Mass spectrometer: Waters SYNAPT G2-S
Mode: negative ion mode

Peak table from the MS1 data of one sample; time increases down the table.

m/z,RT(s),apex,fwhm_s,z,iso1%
193.034,66,6.5e2,9,-,-
369.045,66,6.4e2,6,-,-
253.038,66,5.8e2,6,-,-
236.059,66,5.0e2,5,-,-
138.020,66,4.6e2,12,-,-
195.051,66,3.5e2,11,-,-
241.001,66,2.8e2,10,-,-
319.065,68,3.1e3,6,-,-
418.107,68,2.8e3,5,-,-
257.077,68,2.0e3,7,-,-
317.050,68,1.8e3,5,-,-
217.035,68,1.7e3,5,-,-
354.082,68,1.6e3,5,-,-
396.051,68,1.6e3,5,-,-
199.024,68,8.5e2,6,-,-
155.035,68,7.3e2,6,-,-
191.055,68,5.6e2,8,-,-
327.129,68,5.5e2,7,-,-
239.067,68,5.3e2,7,-,-
127.040,68,4.9e2,6,-,-
297.021,68,4.5e2,10,-,-
280.049,68,3.6e2,5,-,-
455.087,68,3.6e2,6,-,-
443.138,68,3.3e2,7,-,-
300.068,68,2.7e2,8,-,-
174.077,69,3.2e3,5,-,-
272.040,69,1.3e3,5,-,-
295.102,69,1.2e3,8,-,-
286.103,69,9.0e2,7,-,-
314.099,69,7.5e2,3,-,-
188.986,69,7.5e2,5,-,-
269.027,69,7.1e2,7,-,-
128.072,69,4.9e2,6,-,-
282.063,69,4.6e2,9,-,-
310.060,69,3.6e2,10,-,-
321.083,69,3.3e2,15,-,-
327.082,69,3.3e2,9,-,-
250.057,70,3.0e3,3,-,-
142.051,70,2.2e3,6,-,-
145.014,70,1.4e3,12,-,-
100.040,70,1.4e3,5,-,-
165.055,70,1.3e3,4,-,-
150.032,70,1.0e3,3,-,-
287.040,70,9.4e2,3,-,-
305.049,70,8.9e2,7,-,-
315.071,70,7.6e2,4,-,-
503.047,70,5.0e2,5,-,-
513.190,70,4.9e2,3,-,-
183.066,70,4.6e2,3,-,-
121.029,70,4.4e2,8,-,-
186.041,70,4.3e2,12,-,-
103.040,70,3.2e2,10,-,-
246.098,70,3.1e2,7,-,-
222.007,70,2.3e2,6,-,-
204.033,70,2.3e2,10,-,-
206.997,71,3.5e3,4,-,-
302.087,71,2.7e3,3,-,-
130.051,71,1.8e3,4,-,-
357.084,71,1.6e3,5,-,-
173.986,71,1.0e3,4,-,-
217.976,71,1.0e3,5,-,-
204.087,71,8.6e2,4,-,-
602.237,71,7.9e2,4,-,-
222.044,71,7.0e2,5,-,-
280.085,71,6.2e2,4,-,-
284.088,71,5.6e2,9,-,-
608.181,71,3.3e2,4,-,-
326.018,71,2.4e2,8,-,-
101.024,72,1.5e3,4,-,-
546.089,72,1.3e3,3,-,-
337.077,72,1.1e3,4,-,-
815.306,72,7.0e2,4,-,-
223.994,72,6.1e2,3,-,-
304.102,72,5.9e2,10,-,-
365.154,72,5.6e2,9,-,-
335.041,72,4.9e2,4,-,-
179.035,72,4.8e2,6,-,-
262.038,72,3.7e2,7,-,-
348.085,72,3.6e2,10,-,-
177.041,72,3.1e2,9,-,-
243.097,72,2.7e2,9,-,-
367.027,72,2.4e2,23,-,-
200.056,73,1.6e3,6,-,-
218.066,73,1.5e3,4,-,-
279.016,73,5.4e2,5,-,-
156.066,73,4.7e2,3,-,-
295.041,73,3.2e2,5,-,-
329.049,74,1.5e3,4,-,-
170.082,74,1.4e3,4,-,-
308.080,74,1.3e3,9,-,-
170.046,74,1.2e3,5,-,-
403.096,74,1.0e3,3,-,-
622.182,74,7.8e2,4,-,-
188.057,74,6.8e2,9,-,-
365.042,74,6.1e2,4,-,-
126.056,74,5.4e2,3,-,-
254.068,74,4.2e2,8,-,-
565.077,75,2.3e3,3,1,28
289.055,75,2.0e3,4,-,-
184.061,75,1.5e3,4,-,-
172.062,75,1.0e3,5,-,-
450.052,75,9.4e2,3,-,-
130.023,75,7.4e2,7,-,-
440.079,75,7.2e2,4,-,-
347.023,75,5.2e2,3,-,-
499.066,75,4.0e2,5,-,-
175.014,75,2.8e2,7,-,-
381.011,76,3.0e3,5,-,-
369.005,76,3.0e3,6,1,16
188.986,76,2.7e3,4,-,-
281.027,76,2.5e3,7,-,-
277.001,76,2.1e3,5,-,-
201.005,76,1.5e3,6,-,-
282.994,76,1.4e3,5,-,-
325.016,76,1.0e3,6,-,-
120.045,76,8.6e2,6,-,-
384.978,76,7.4e2,4,-,-
201.998,76,6.6e2,6,-,-
245.011,76,5.4e2,8,-,-
301.056,76,5.2e2,6,-,-
504.074,76,2.9e2,7,-,-
296.999,76,2.2e2,5,-,-
614.235,77,9.9e2,5,-,-
217.988,77,8.1e2,10,-,-
298.952,77,7.2e2,6,-,-
406.960,77,5.2e2,5,-,-
233.060,77,3.1e2,5,-,-
123.008,77,2.7e2,13,-,-
477.080,77,2.3e2,6,-,-
143.035,79,3.1e3,5,1,12
320.934,79,3.1e3,8,-,-
231.991,79,2.4e3,5,-,-
167.034,79,1.9e3,9,-,-
308.097,79,1.3e3,7,-,-
336.908,79,1.3e3,8,-,-
345.078,79,1.0e3,4,-,-
295.128,79,9.6e2,5,-,-
357.040,79,9.3e2,6,-,-
117.055,79,8.1e2,5,-,-
133.050,79,7.7e2,5,-,-
139.040,79,6.9e2,7,-,-
313.052,79,6.7e2,4,-,-
508.101,79,6.5e2,7,-,-
343.064,79,6.3e2,9,-,-
158.082,79,4.9e2,5,-,-
287.087,79,2.6e2,9,-,-
481.066,80,2.5e3,6,-,-
202.071,80,2.3e3,5,-,-
337.077,80,1.6e3,3,-,-
148.973,80,1.5e3,9,-,-
254.990,80,1.1e3,10,-,-
183.027,80,9.9e2,5,-,-
296.117,80,7.0e2,6,-,-
355.065,80,5.9e2,12,-,-
135.030,80,4.8e2,5,-,-
549.104,80,4.7e2,6,-,-
452.083,80,3.2e2,4,-,-
383.116,81,1.4e3,4,-,-
360.038,81,1.4e3,3,-,-
147.066,81,1.4e3,5,-,-
244.998,81,1.1e3,15,-,-
342.027,81,1.0e3,4,-,-
280.972,81,9.7e2,4,-,-
129.055,81,7.8e2,4,-,-
215.002,81,7.1e2,5,-,-
179.035,81,7.0e2,6,-,-
187.007,81,6.4e2,4,-,-
341.145,81,6.4e2,5,-,-
206.049,81,5.5e2,14,-,-
296.945,81,4.9e2,3,-,-
276.107,81,4.3e2,8,-,-
226.072,81,3.7e2,8,-,-
352.067,81,2.2e2,7,-,-
192.981,82,9.5e2,5,-,-
243.098,82,9.1e2,6,-,-
242.065,82,8.8e2,3,-,-
202.965,82,5.8e2,8,-,-
130.087,82,4.7e2,12,-,-
351.054,82,2.3e2,8,-,-
141.019,83,1.5e3,3,-,-
142.087,83,1.1e3,6,-,-
114.092,83,7.8e2,6,-,-
273.060,83,6.9e2,6,-,-
519.093,83,5.2e2,4,-,-
512.065,83,4.5e2,4,-,-
475.105,83,3.9e2,6,-,-
391.027,83,3.3e2,6,-,-
499.066,83,3.2e2,10,-,-
307.950,83,2.9e2,7,-,-
175.061,83,2.7e2,7,-,-
280.084,84,1.2e3,6,1,25
402.069,84,9.0e2,9,-,-
391.078,84,5.0e2,7,-,-
314.096,84,4.8e2,5,-,-
192.031,84,4.7e2,5,-,-
201.088,84,3.6e2,4,-,-
154.014,84,3.2e2,10,-,-
269.123,84,2.9e2,4,-,-
317.087,84,2.5e2,7,-,-
144.066,85,3.6e3,4,-,-
155.035,85,1.7e3,4,-,-
547.031,85,9.5e2,7,-,-
439.012,85,9.5e2,3,-,-
100.077,85,5.6e2,7,-,-
387.051,85,5.5e2,4,-,-
137.024,85,4.2e2,4,-,-
202.017,85,4.2e2,4,-,-
311.037,85,3.8e2,4,-,-
291.017,85,2.9e2,7,-,-
143.034,86,1.9e3,6,-,-
323.096,86,1.1e3,10,-,-
341.047,86,1.1e3,5,-,-
213.087,86,1.0e3,5,-,-
145.050,86,7.0e2,8,-,-
231.099,86,4.6e2,5,-,-
131.035,86,4.1e2,4,-,-
379.029,86,4.0e2,5,-,-
253.080,86,3.4e2,7,-,-
356.060,86,3.1e2,5,-,-
423.021,86,2.4e2,4,-,-
326.050,87,3.2e3,5,-,-
535.164,87,1.4e3,7,-,-
278.069,87,1.3e3,7,-,-
251.069,87,1.3e3,7,-,-
338.049,87,1.2e3,10,1,37
344.038,87,1.1e3,5,-,-
259.092,87,1.0e3,7,-,-
187.024,87,7.3e2,9,-,-
367.031,87,6.2e2,4,-,-
179.055,87,6.2e2,6,-,-
343.101,87,5.5e2,5,-,-
335.050,87,4.9e2,6,-,-
234.007,87,3.5e2,5,-,-
323.079,87,3.0e2,6,-,-
493.073,87,2.7e2,8,-,-
341.107,87,2.7e2,13,-,-
170.046,88,3.0e3,6,-,-
200.092,88,2.9e3,5,-,-
301.102,88,2.3e3,6,1,15
250.038,88,2.2e3,6,-,-
432.122,88,2.1e3,5,-,-
210.038,88,2.0e3,6,-,-
246.007,88,1.3e3,7,-,-
334.113,88,1.3e3,5,-,-
172.098,88,1.3e3,6,-,-
188.092,88,7.8e2,5,-,-
398.142,88,7.4e2,6,-,-
481.100,88,7.2e2,5,-,-
454.101,88,3.8e2,6,-,-
287.984,88,3.5e2,7,-,-
431.103,88,2.9e2,6,-,-
116.035,90,3.1e3,4,-,-
296.080,90,2.7e3,5,1,21
241.082,90,2.1e3,4,-,-
200.986,90,2.0e3,7,-,-
205.071,90,1.8e3,5,-,-
340.065,90,1.7e3,4,-,-
290.086,90,1.7e3,6,-,-
383.117,90,1.3e3,6,-,-
126.056,90,1.3e3,5,-,-
317.048,90,6.6e2,11,-,-
332.108,90,5.8e2,6,-,-
165.055,90,4.1e2,7,-,-
294.025,90,3.4e2,10,-,-
219.991,90,3.4e2,12,-,-
169.050,90,2.8e2,9,-,-
267.067,90,2.6e2,9,-,-
410.069,90,2.3e2,8,-,-
219.077,91,3.4e3,3,-,-
277.996,91,2.1e3,7,-,-
286.093,91,1.9e3,3,-,-
188.056,91,8.4e2,5,-,-
440.079,91,6.0e2,9,-,-
226.035,91,3.6e2,12,-,-
330.129,91,3.5e2,6,-,-
313.055,92,2.9e3,6,1,18
171.066,92,2.0e3,5,-,-
245.059,92,1.9e3,4,-,-
276.107,92,1.7e3,3,-,-
345.129,92,1.6e3,4,-,-
299.076,92,1.5e3,4,-,-
299.123,92,1.4e3,3,-,-
262.001,92,1.2e3,4,-,-
345.080,92,9.3e2,3,-,-
353.106,92,7.8e2,4,-,-
335.037,92,6.9e2,8,-,-
285.052,92,6.6e2,5,-,-
266.095,92,5.5e2,14,-,-
174.955,92,3.7e2,12,-,-
228.032,92,3.5e2,4,-,-
431.117,92,3.5e2,8,-,-
241.979,92,3.4e2,8,-,-
428.041,92,2.7e2,9,-,-
550.108,92,2.5e2,17,-,-
275.071,92,2.3e2,9,-,-
297.117,93,3.5e3,5,-,-
203.997,93,2.7e3,5,-,-
195.033,93,2.6e3,4,-,-
289.055,93,2.3e3,4,-,-
519.095,93,2.0e3,3,-,-
305.053,93,1.5e3,7,-,-
251.112,93,1.4e3,5,-,-
327.129,93,8.9e2,8,-,-
454.188,93,6.9e2,5,-,-
128.072,93,6.5e2,15,-,-
598.242,93,6.1e2,8,-,-
276.053,93,3.8e2,6,-,-
528.096,93,3.1e2,6,-,-
341.088,93,3.0e2,9,-,-
116.928,93,2.7e2,41,-,-
186.077,94,2.0e3,5,-,-
271.989,94,1.6e3,9,-,-
172.061,94,1.5e3,12,1,13
275.976,94,1.3e3,4,-,-
331.096,94,1.2e3,4,-,-
504.096,94,6.0e2,3,-,-
192.022,94,5.9e2,21,-,-
300.119,94,5.9e2,13,-,-
203.055,94,4.8e2,16,-,-
318.128,94,3.0e2,6,-,-
293.032,95,2.6e3,3,-,-
275.022,95,2.3e3,4,-,-
389.106,95,1.4e3,5,-,-
187.007,95,1.0e3,5,-,-
227.056,95,1.0e3,5,-,-
280.972,95,9.7e2,6,-,-
290.031,95,7.4e2,5,-,-
278.034,95,4.5e2,6,-,-
279.071,95,3.2e2,5,-,-
234.991,96,3.7e3,5,-,-
220.975,96,2.4e3,7,-,-
354.081,96,2.0e3,7,-,-
470.089,96,1.5e3,5,-,-
192.981,96,1.2e3,9,-,-
360.139,96,9.2e2,7,-,-
243.050,96,6.6e2,9,-,-
287.039,96,5.7e2,5,-,-
489.083,96,2.7e2,6,-,-
244.082,97,2.8e3,6,-,-
277.001,97,2.6e3,9,-,-
226.021,97,1.8e3,3,-,-
116.072,97,1.3e3,5,-,-
489.052,97,8.9e2,3,-,-
323.097,97,6.4e2,6,-,-
307.988,97,6.0e2,5,-,-
306.118,97,5.7e2,8,-,-
135.045,97,3.7e2,4,-,-
211.072,98,3.2e3,6,-,-
160.061,98,2.9e3,4,-,-
418.125,98,2.1e3,9,-,-
158.082,98,1.9e3,3,-,-
184.061,98,1.7e3,3,-,-
292.048,98,9.6e2,10,-,-
178.052,98,8.0e2,8,-,-
757.244,98,7.4e2,5,-,-
231.991,98,5.8e2,11,-,-
244.028,98,5.3e2,7,-,-
185.045,98,4.7e2,5,-,-
291.016,99,3.4e3,4,-,-
250.074,99,2.6e3,6,-,-
329.050,99,2.5e3,5,-,-
232.082,99,1.9e3,9,1,15
121.031,99,1.8e3,5,-,-
320.091,99,1.7e3,4,-,-
321.074,99,1.5e3,6,-,-
375.127,99,1.1e3,6,-,-
239.066,99,1.0e3,7,-,-
335.096,99,9.7e2,6,-,-
311.124,99,9.6e2,6,-,-
465.112,99,6.6e2,5,-,-
179.056,99,5.7e2,7,-,-
512.062,99,5.2e2,19,-,-
393.010,99,4.0e2,9,-,-
213.040,101,3.1e3,4,-,-
205.035,101,2.9e3,6,-,-
435.074,101,2.0e3,6,-,-
319.060,101,1.7e3,4,-,-
582.247,101,1.5e3,6,-,-
299.124,101,1.5e3,9,-,-
143.035,101,1.4e3,9,-,-
273.060,101,1.4e3,6,-,-
216.088,101,1.1e3,9,-,-
248.023,101,1.0e3,15,-,-
279.016,101,9.5e2,6,-,-
385.116,101,9.0e2,5,-,-
285.108,101,7.1e2,8,-,-
382.116,101,6.3e2,12,-,-
217.976,101,5.9e2,7,-,-
347.144,102,3.3e3,8,-,-
479.079,102,1.6e3,8,1,28
403.122,102,1.5e3,7,-,-
257.077,102,1.5e3,6,-,-
353.106,102,1.4e3,5,-,-
200.056,102,1.3e3,5,-,-
266.033,102,1.3e3,6,-,-
339.092,102,9.3e2,6,-,-
247.082,102,8.8e2,11,-,-
275.069,102,8.0e2,16,-,-
333.079,102,6.2e2,14,-,-
315.118,102,5.2e2,6,-,-
